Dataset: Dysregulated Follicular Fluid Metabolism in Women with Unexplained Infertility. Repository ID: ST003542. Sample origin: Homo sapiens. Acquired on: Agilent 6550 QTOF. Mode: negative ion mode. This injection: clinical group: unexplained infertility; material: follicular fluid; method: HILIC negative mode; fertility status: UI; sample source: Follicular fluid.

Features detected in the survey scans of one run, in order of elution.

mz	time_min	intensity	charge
260.9954	11.15	1.3e3	-
244.9892	11.15	1.3e3	-
258.9962	11.15	1.3e3	-
180.9890	11.19	4.0e3	-
193.0351	11.21	1.7e3	-
345.2069	11.21	1.4e3	-
314.1034	11.21	1.1e3	1
341.0013	11.26	1.7e3	-
129.0184	11.26	1.6e3	-
280.9931	11.26	1.4e3	-
257.0030	11.26	1.3e3	-
228.9902	11.29	1.7e3	-
373.0102	11.29	1.3e3	-
252.9918	11.38	1.2e3	-
175.0417	11.40	3.1e3	-
169.8330	11.42	2.0e3	-
291.0068	11.42	1.8e3	-
274.9938	11.45	1.3e3	-
206.9920	11.45	1.2e3	-
198.9963	11.47	1.2e3	-
264.9921	11.49	1.4e3	-
258.9959	11.49	1.4e3	-
223.0010	11.50	1.3e3	-
147.0287	11.60	1.5e3	-
308.0970	11.64	2.2e3	-
262.9945	11.66	1.3e3	-
565.3323	11.67	1.9e3	-
284.9984	11.69	1.3e3	-
208.9845	11.69	1.2e3	-
588.3288	11.71	2.5e3	1
232.9847	11.71	1.6e3	-
564.3296	11.72	5.9e3	-
504.3088	11.72	1.9e3	1
167.8357	11.72	1.5e3	-
356.9969	11.74	1.3e3	-
385.1678	11.82	1.5e3	1
326.9906	11.84	2.0e3	-
292.9900	11.84	1.3e3	-
268.9937	11.85	2.1e3	-
289.0079	11.85	1.3e3	-
